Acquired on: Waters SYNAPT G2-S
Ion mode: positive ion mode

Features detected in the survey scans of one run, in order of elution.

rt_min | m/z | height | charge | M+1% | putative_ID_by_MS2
9.42 | 768.5499 | 1.4e5 | 1 | 46 |
9.42 | 764.5185 | 1.1e5 | 1 | 46 | PE 38:6, C43H74NO8P [M+H]+
9.42 | 812.6123 | 9.4e4 | 1 | 46 | PC 38:3, C46H86NO8P [M+H]+
9.42 | 792.5489 | 6.1e4 | 1 | 45 |
9.42 | 790.5331 | 5.0e4 | 1 | 46 |
9.42 | 766.5310 | 4.3e4 | 1 | 35 |
9.42 | 761.5845 | 3.7e4 | 1 | 30 |
9.42 | 716.5186 | 3.6e4 | 1 | 43 |
9.42 | 742.5337 | 2.6e4 | 1 | 42 |
9.42 | 627.5310 | 2.1e4 | 1 | 51 |
9.42 | 623.4998 | 1.8e4 | 1 | 43 |
9.42 | 718.5320 | 1.3e4 | 1 | 33 |
9.42 | 734.5640 | 1.3e4 | 1 | 51 |
9.42 | 815.6952 | 1.2e4 | 1 | 47 |
9.42 | 787.6639 | 1.0e4 | 1 | 57 |
9.42 | 651.5306 | 9.5e3 | 1 | 41 |
9.42 | 757.5516 | 7.3e3 | - | - |
9.42 | 637.3864 | 6.9e3 | - | - |
9.42 | 563.3555 | 6.9e3 | - | - |
9.42 | 731.6020 | 6.0e3 | 1 | 46 |
9.42 | 824.6126 | 5.9e3 | - | - |
9.42 | 625.5123 | 5.5e3 | 1 | 42 |
9.42 | 649.5144 | 5.2e3 | 1 | 48 |
9.42 | 585.3688 | 4.9e3 | - | - |
9.42 | 577.5141 | 4.6e3 | 1 | 32 |
9.42 | 801.6794 | 3.2e3 | 1 | 52 |
9.51 | 303.2307 | 1.9e4 | - | - |
9.51 | 646.4046 | 1.8e4 | - | - |
9.51 | 297.2395 | 1.4e4 | - | - |
9.51 | 519.3288 | 1.3e4 | - | - |
9.51 | 497.3162 | 1.1e4 | - | - |
9.51 | 575.5000 | 1.1e4 | 1 | 33 |
9.51 | 541.3422 | 8.4e3 | - | - |
9.51 | 812.5152 | 8.2e3 | 1 | 33 |
9.51 | 788.5146 | 7.1e3 | 1 | 41 |
9.51 | 475.3023 | 6.8e3 | - | - |
9.51 | 341.2650 | 5.7e3 | - | - |
9.51 | 601.5156 | 5.6e3 | 1 | 38 |
9.51 | 311.2360 | 5.6e3 | - | - |
9.51 | 732.4402 | 5.1e3 | - | - |
9.51 | 806.5044 | 4.3e3 | 1 | 55 |
9.51 | 802.4734 | 4.1e3 | - | - |
9.51 | 816.5457 | 3.3e3 | 1 | 45 |
9.51 | 762.5010 | 3.0e3 | - | - |
9.51 | 837.6773 | 2.8e3 | - | - |
9.57 | 524.3690 | 6.3e6 | 1 | 35 | LPC 18:0, C26H54NO7P [M+H]+
9.57 | 546.3503 | 7.5e5 | 1 | 26 | LPC 18:0, C26H54NO7P [M+Na]+
9.57 | 482.3218 | 1.9e5 | - | - |
9.57 | 506.3581 | 1.5e5 | - | - |
9.57 | 562.3239 | 1.2e5 | - | - |
9.57 | 487.2771 | 6.1e4 | - | - |
9.57 | 464.3113 | 4.7e4 | - | - |
9.57 | 341.3038 | 3.9e4 | - | - |
9.57 | 795.5428 | 1.7e4 | 1 | 37 |
9.57 | 839.5658 | 1.4e4 | - | - |
9.57 | 751.5144 | 1.3e4 | 1 | 38 |
9.57 | 811.5133 | 8.4e3 | - | - |
9.57 | 453.2905 | 5.6e3 | - | - |
9.57 | 505.3054 | 4.8e3 | - | - |
9.57 | 431.2769 | 4.4e3 | - | - |
9.57 | 768.4929 | 2.8e3 | - | - |
9.65 | 744.5492 | 3.8e4 | 1 | 44 |
9.65 | 672.4183 | 3.4e4 | 1 | 36 |
9.65 | 575.4094 | 3.0e4 | 1 | 34 |
9.65 | 619.4357 | 2.7e4 | 1 | 35 |
9.65 | 531.3841 | 2.7e4 | 1 | 30 |
9.65 | 663.4620 | 2.0e4 | - | - |
9.65 | 679.4336 | 2.0e4 | - | - |
9.65 | 664.4150 | 1.8e4 | 1 | 38 |
9.65 | 687.4926 | 1.6e4 | 1 | 51 |
9.65 | 707.4881 | 1.4e4 | - | - |
9.65 | 703.4660 | 1.1e4 | 1 | 43 |
9.65 | 635.4086 | 1.0e4 | 1 | 57 |
9.65 | 591.3839 | 9.0e3 | 1 | 45 |
9.65 | 570.4547 | 8.8e3 | - | - |
9.65 | 614.4804 | 8.7e3 | 1 | 50 |
9.65 | 814.5308 | 8.1e3 | 1 | 63 |
9.65 | 603.5308 | 7.5e3 | 1 | 50 |
9.65 | 658.5069 | 6.5e3 | - | - |
9.65 | 723.4615 | 6.2e3 | - | - |
9.65 | 554.4599 | 6.0e3 | - | - |
9.65 | 598.4878 | 5.9e3 | - | - |
9.65 | 642.5109 | 5.8e3 | - | - |
9.65 | 526.4285 | 5.6e3 | - | - |
9.65 | 724.4574 | 5.0e3 | - | - |
9.65 | 774.5922 | 4.1e3 | - | - |
9.65 | 830.5069 | 3.5e3 | 1 | 60 |
9.65 | 689.5558 | 3.0e3 | - | - |
9.71 | 820.5216 | 9.2e4 | 1 | 45 |
9.71 | 630.3707 | 3.7e4 | - | - |
9.71 | 608.3890 | 3.4e4 | 1 | 36 |
9.71 | 443.3323 | 2.9e4 | 1 | 25 |
9.71 | 399.3064 | 2.7e4 | - | - |
9.71 | 487.3581 | 2.3e4 | 1 | 25 |
9.71 | 355.2806 | 1.8e4 | - | - |
9.71 | 825.5561 | 1.1e4 | - | - |
9.71 | 708.4173 | 9.3e3 | - | - |
9.71 | 698.4333 | 8.8e3 | - | - |
9.71 | 510.4327 | 5.5e3 | - | - |
9.71 | 778.5323 | 4.8e3 | - | - |
